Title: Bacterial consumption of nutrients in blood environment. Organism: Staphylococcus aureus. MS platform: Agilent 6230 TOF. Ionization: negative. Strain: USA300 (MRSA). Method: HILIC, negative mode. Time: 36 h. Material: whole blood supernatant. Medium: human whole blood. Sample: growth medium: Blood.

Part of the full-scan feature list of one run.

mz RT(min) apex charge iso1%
877.030 1.36 2.8e4 - -
911.033 1.36 2.8e4 - -
827.024 1.36 2.8e4 - -
905.033 1.36 2.8e4 - -
1003.042 1.36 2.8e4 - -
1063.050 1.36 2.8e4 - -
1025.046 1.36 2.8e4 - -
1049.047 1.36 2.8e4 - -
977.040 1.36 2.8e4 - -
835.027 1.36 2.8e4 - -
1013.044 1.36 2.8e4 - -
987.041 1.36 2.8e4 - -
511.304 1.36 2.8e4 - -
1051.048 1.36 2.8e4 - -
857.029 1.36 2.8e4 - -
1045.050 1.36 2.8e4 - -
1007.045 1.36 2.8e4 - -
839.026 1.36 2.8e4 - -
865.030 1.36 2.8e4 - -
927.036 1.36 2.8e4 - -
209.807 1.36 2.7e4 - -
923.033 1.36 2.7e4 - -
1015.044 1.36 2.7e4 - -
825.025 1.36 2.7e4 - -
859.030 1.36 2.7e4 - -
1053.047 1.36 2.7e4 - -
1009.044 1.36 2.7e4 - -
815.023 1.36 2.7e4 - -
861.028 1.36 2.7e4 - -
264.740 1.36 2.7e4 - -
1065.050 1.36 2.7e4 - -
807.022 1.36 2.7e4 - -
803.026 1.36 2.7e4 - -
821.026 1.36 2.7e4 - -
1027.045 1.36 2.7e4 - -
1021.044 1.36 2.6e4 - -
1077.052 1.36 2.6e4 - -
1041.047 1.36 2.6e4 - -
1059.049 1.36 2.6e4 - -
851.028 1.36 2.6e4 - -
1043.051 1.36 2.6e4 - -
795.024 1.36 2.6e4 - -
975.038 1.36 2.6e4 - -
1071.049 1.36 2.6e4 - -
863.028 1.36 2.6e4 - -
831.025 1.36 2.5e4 - -
1075.052 1.36 2.5e4 - -
1067.049 1.36 2.5e4 - -
1061.051 1.36 2.5e4 - -
1101.054 1.36 2.5e4 - -
847.027 1.36 2.5e4 - -
1069.051 1.36 2.5e4 - -
1055.048 1.36 2.5e4 - -
809.024 1.36 2.5e4 - -
1073.049 1.36 2.5e4 - -
1091.053 1.36 2.5e4 1 65
813.026 1.36 2.5e4 - -
1057.044 1.36 2.5e4 - -
823.025 1.36 2.5e4 - -
789.024 1.36 2.4e4 - -
787.021 1.36 2.4e4 - -
833.026 1.36 2.4e4 - -
785.021 1.36 2.4e4 - -
791.021 1.36 2.4e4 - -
1083.050 1.36 2.4e4 - -
1095.053 1.36 2.4e4 - -
811.025 1.36 2.4e4 - -
207.810 1.36 2.4e4 - -
767.023 1.36 2.4e4 - -
1089.053 1.36 2.4e4 - -
805.026 1.36 2.4e4 - -
1105.054 1.36 2.4e4 - -
1123.053 1.36 2.3e4 - -
1109.052 1.36 2.3e4 - -
1087.053 1.36 2.3e4 - -
793.025 1.36 2.3e4 - -
1113.051 1.36 2.3e4 - -
1129.055 1.36 2.3e4 - -
819.026 1.36 2.3e4 - -
773.023 1.36 2.3e4 - -
1085.049 1.36 2.3e4 - -
1103.053 1.36 2.3e4 - -
1097.051 1.36 2.3e4 - -
799.024 1.36 2.3e4 - -
797.023 1.36 2.2e4 - -
1115.054 1.36 2.2e4 - -
771.021 1.36 2.2e4 - -
1127.052 1.36 2.2e4 - -
1157.055 1.36 2.2e4 - -
753.020 1.36 2.2e4 - -
1159.058 1.36 2.2e4 - -
781.023 1.36 2.2e4 - -
769.020 1.36 2.2e4 - -
1141.058 1.36 2.1e4 - -
1139.057 1.36 2.1e4 - -
783.021 1.36 2.1e4 - -
1145.057 1.36 2.1e4 - -
1107.054 1.36 2.1e4 - -
1131.057 1.36 2.1e4 - -
801.024 1.36 2.1e4 - -
1151.057 1.36 2.1e4 - -
759.021 1.36 2.1e4 - -
1133.050 1.36 2.1e4 - -
270.736 1.36 2.1e4 - -
1099.053 1.36 2.1e4 - -
775.023 1.36 2.1e4 - -
1119.053 1.36 2.1e4 - -
1117.054 1.36 2.1e4 - -
1137.056 1.36 2.1e4 - -
1121.056 1.36 2.1e4 - -
739.017 1.36 2.1e4 - -
1111.051 1.36 2.1e4 - -
1147.057 1.36 2.0e4 - -
761.019 1.36 2.0e4 - -
765.021 1.36 2.0e4 - -
1135.054 1.36 2.0e4 - -
1189.059 1.36 2.0e4 - -
1143.057 1.36 2.0e4 - -
1171.058 1.36 2.0e4 - -
1167.059 1.36 2.0e4 - -
1165.059 1.36 1.9e4 - -
1193.060 1.36 1.9e4 - -
1169.059 1.36 1.9e4 - -
1149.056 1.36 1.9e4 - -
1155.055 1.36 1.9e4 - -
1125.055 1.36 1.9e4 - -
1195.060 1.36 1.9e4 - -
745.018 1.36 1.9e4 - -
757.020 1.36 1.9e4 - -
1181.057 1.36 1.8e4 - -
1183.060 1.36 1.8e4 - -
1185.061 1.36 1.8e4 - -
1153.055 1.36 1.8e4 - -
751.019 1.36 1.8e4 - -
731.018 1.36 1.8e4 - -
743.018 1.36 1.8e4 - -
1175.063 1.36 1.8e4 - -
703.018 1.36 1.8e4 - -
719.019 1.36 1.8e4 - -
721.018 1.36 1.8e4 - -
737.016 1.36 1.8e4 - -
1179.060 1.36 1.8e4 - -
1163.057 1.36 1.7e4 - -
707.017 1.36 1.7e4 - -
723.018 1.36 1.7e4 - -
727.016 1.36 1.7e4 - -
388.987 1.36 1.7e4 - -
733.017 1.36 1.7e4 - -
725.020 1.36 1.7e4 - -
699.015 1.36 1.6e4 - -
639.012 1.36 1.6e4 - -
701.013 1.36 1.6e4 - -
711.020 1.36 1.6e4 - -
729.017 1.36 1.5e4 - -
667.013 1.36 1.5e4 - -
539.011 1.36 1.4e4 - -
693.469 1.36 1.3e4 - -
609.280 1.38 3.3e4 - -
837.025 1.38 2.8e4 - -
763.019 1.38 2.0e4 - -
735.020 1.38 2.0e4 - -
284.985 1.38 2.0e4 - -
741.019 1.38 1.9e4 - -
475.007 1.38 1.9e4 - -
393.000 1.38 1.9e4 - -
425.008 1.38 1.8e4 - -
442.999 1.38 1.8e4 - -
486.094 1.38 1.7e4 - -
498.290 1.38 1.6e4 - -
717.016 1.38 1.6e4 - -
589.004 1.38 1.5e4 - -
507.009 1.38 1.5e4 - -
689.012 1.38 1.5e4 - -
581.249 1.40 2.6e4 - -
595.265 1.40 2.4e4 1 55
336.804 1.41 3.0e4 - -
298.826 1.41 2.5e4 - -
194.859 1.41 2.3e4 - -
196.854 1.41 2.1e4 - -
572.995 1.41 1.7e4 - -
428.855 1.43 3.4e4 - -
624.809 1.43 1.5e4 - -
484.096 1.43 1.3e4 - -
216.927 1.45 3.0e4 - -
744.768 1.45 1.9e4 - -
98.972 1.45 1.7e4 - -
252.017 1.45 1.1e4 - -
322.002 1.46 3.2e4 - -
532.840 1.46 3.1e4 - -
212.912 1.46 3.0e4 - -
296.984 1.46 2.7e4 - -
798.845 1.46 2.5e4 - -
375.009 1.46 2.0e4 - -
156.924 1.46 1.9e4 - -
596.884 1.46 1.9e4 - -
254.905 1.46 1.9e4 - -
224.024 1.46 1.9e4 - -
208.954 1.46 1.7e4 - -
434.861 1.46 1.6e4 - -
287.048 1.46 1.5e4 - -
410.997 1.46 1.5e4 - -
750.776 1.46 1.4e4 - -
129.050 1.46 1.3e4 - -
548.814 1.46 1.3e4 - -
130.956 1.46 1.1e4 - -
1053.872 1.46 1.0e4 - -
224.862 1.46 8.7e3 - -
158.950 1.48 3.0e4 - -
151.026 1.48 2.8e4 - -
129.018 1.48 2.6e4 - -
700.868 1.48 2.3e4 - -
314.012 1.48 2.2e4 - -
1055.889 1.48 2.0e4 - -
157.048 1.48 1.7e4 - -
174.011 1.48 1.7e4 - -
79.957 1.48 1.4e4 - -
85.029 1.48 1.3e4 - -
182.996 1.48 9.3e3 - -
239.984 1.48 9.2e3 - -
84.975 1.48 9.1e3 - -
514.283 1.50 3.1e4 - -
323.004 1.50 2.8e4 - -
619.287 1.50 2.4e4 1 42
599.318 1.50 2.3e4 - -
231.967 1.50 2.3e4 - -
493.208 1.50 2.1e4 1 39
321.026 1.50 1.8e4 - -
181.042 1.50 1.7e4 - -
380.060 1.50 1.4e4 - -
597.296 1.50 1.4e4 - -
595.285 1.50 1.3e4 - -
495.180 1.50 1.2e4 - -
428.089 1.50 1.1e4 - -
327.183 1.50 7.2e3 - -
175.059 1.51 2.4e4 - -
131.069 1.51 2.2e4 - -
459.948 1.51 1.9e4 - -
694.861 1.51 1.8e4 - -
601.055 1.51 1.7e4 - -
453.035 1.51 1.6e4 - -
748.938 1.51 1.3e4 - -
348.950 1.53 2.0e4 - -
531.004 1.53 1.5e4 - -
486.911 1.53 1.5e4 - -
494.097 1.53 1.2e4 - -
117.054 1.55 2.5e4 - -
558.930 1.55 2.4e4 - -
426.126 1.55 2.4e4 - -
381.045 1.55 1.5e4 - -
524.102 1.55 1.5e4 - -
378.071 1.55 1.5e4 - -
700.174 1.55 1.3e4 - -
1018.974 1.55 1.1e4 - -
456.103 1.55 8.5e3 - -
224.865 1.55 6.2e3 - -
479.021 1.56 3.0e4 - -
392.904 1.56 2.5e4 - -
576.999 1.56 1.5e4 - -
872.307 1.56 1.3e4 1 42
62.963 1.56 1.1e4 - -
479.108 1.56 1.0e4 - -
496.862 1.56 9.3e3 - -
1115.948 1.58 2.5e4 - -
586.852 1.58 2.2e4 - -
608.835 1.58 1.8e4 - -
621.228 1.58 1.0e4 - -
719.205 1.58 9.7e3 - -
653.189 1.60 2.3e4 1 29
414.853 1.60 1.9e4 - -
434.854 1.60 6.3e3 - -
571.130 1.61 2.2e4 - -
555.212 1.61 2.0e4 1 30
632.788 1.61 1.3e4 - -
503.974 1.61 1.3e4 - -
631.203 1.61 1.2e4 - -
335.958 1.61 9.6e3 - -
310.994 1.61 9.5e3 - -
144.973 1.61 8.4e3 - -
525.956 1.61 8.3e3 - -
178.932 1.61 8.2e3 - -
664.251 1.61 7.9e3 - -
405.998 1.61 7.2e3 - -
623.933 1.61 7.0e3 - -
629.189 1.63 3.3e4 1 29
308.999 1.63 2.3e4 - -
233.947 1.63 1.9e4 - -
236.948 1.63 1.3e4 - -
671.133 1.63 1.2e4 - -
965.063 1.63 1.2e4 - -
747.129 1.63 1.2e4 - -
278.016 1.63 1.2e4 - -
891.387 1.63 1.0e4 - -
1085.025 1.63 9.6e3 - -
860.483 1.63 9.4e3 1 56
785.084 1.63 8.2e3 - -
883.061 1.63 7.6e3 - -
565.186 1.63 6.6e3 - -
443.083 1.65 1.2e4 - -
670.042 1.65 8.9e3 - -
987.044 1.66 9.9e3 - -
862.500 1.66 7.0e3 - -
486.052 1.66 6.3e3 - -
89.023 1.68 2.4e4 - -
650.226 1.68 2.2e4 - -
413.099 1.68 1.5e4 - -
546.281 1.68 1.3e4 - -
644.259 1.68 9.7e3 - -
531.214 1.70 3.2e4 1 33
259.019 1.70 2.8e4 - -
622.274 1.70 2.7e4 1 34
418.042 1.70 2.7e4 1 33
489.958 1.70 2.7e4 - -
362.031 1.70 2.7e4 - -
642.243 1.70 2.5e4 - -
620.261 1.70 2.4e4 - -
544.266 1.70 2.4e4 - -
459.205 1.70 2.2e4 - -
524.296 1.70 2.1e4 - -
388.063 1.70 2.0e4 - -
522.273 1.70 1.9e4 - -
314.054 1.70 1.4e4 - -
605.189 1.70 1.3e4 - -
364.051 1.70 1.3e4 - -
533.222 1.70 1.3e4 - -
454.195 1.70 1.1e4 - -
438.033 1.70 9.8e3 - -
582.184 1.70 9.6e3 - -
625.245 1.70 8.1e3 - -
289.998 1.70 6.9e3 - -
306.938 1.71 3.2e4 - -
511.940 1.71 3.1e4 - -
403.058 1.71 2.9e4 - -
296.005 1.71 2.6e4 - -
550.084 1.71 2.6e4 - -
263.019 1.71 2.5e4 - -
507.209 1.71 2.3e4 - -
609.916 1.71 2.2e4 - -
521.138 1.71 2.0e4 - -
396.854 1.71 1.9e4 - -
473.217 1.71 1.9e4 - -
327.092 1.71 1.7e4 - -
836.482 1.71 1.7e4 1 43
262.041 1.71 1.4e4 - -
413.965 1.71 1.3e4 - -
311.002 1.71 1.3e4 - -
359.049 1.71 1.3e4 - -
624.196 1.71 1.2e4 - -
340.053 1.71 1.1e4 - -
556.794 1.71 1.1e4 - -
458.822 1.71 1.1e4 - -
618.246 1.71 1.0e4 - -
530.106 1.71 9.3e3 - -
646.259 1.71 8.5e3 - -
621.254 1.71 8.1e3 - -
368.083 1.71 8.0e3 - -
534.807 1.71 7.8e3 - -
361.022 1.71 7.6e3 - -
364.946 1.73 3.2e4 - -
286.031 1.73 3.1e4 - -
87.007 1.73 3.0e4 - -
414.856 1.73 3.0e4 - -
354.885 1.73 3.0e4 - -
129.018 1.73 2.9e4 - -
378.854 1.73 2.9e4 - -
257.981 1.73 2.7e4 - -
161.043 1.73 2.6e4 - -
174.947 1.73 2.5e4 - -
274.919 1.73 2.5e4 - -
163.030 1.73 2.3e4 - -
316.893 1.73 2.3e4 - -
320.062 1.73 2.0e4 - -
391.982 1.73 2.0e4 - -
354.124 1.73 1.9e4 - -
655.252 1.73 1.9e4 - -
312.945 1.73 1.7e4 - -
734.219 1.73 1.5e4 - -
159.021 1.73 1.4e4 - -
380.852 1.73 1.2e4 - -
225.079 1.73 1.2e4 - -
334.067 1.73 1.1e4 - -
508.897 1.73 9.8e3 - -
583.208 1.73 9.4e3 - -
300.885 1.73 9.3e3 - -
827.852 1.73 8.4e3 - -
566.218 1.73 8.1e3 - -
362.860 1.73 8.0e3 - -
317.996 1.73 7.9e3 - -
410.923 1.73 7.8e3 - -
539.212 1.73 6.5e3 - -
181.046 1.75 3.4e4 - -
188.053 1.75 3.0e4 - -
197.025 1.75 2.4e4 - -
298.885 1.75 1.9e4 - -
573.175 1.75 1.9e4 - -
238.979 1.75 1.6e4 - -
85.029 1.75 1.5e4 - -
80.916 1.75 1.4e4 - -
305.071 1.75 1.4e4 - -
378.906 1.75 1.3e4 - -
59.014 1.75 1.3e4 - -
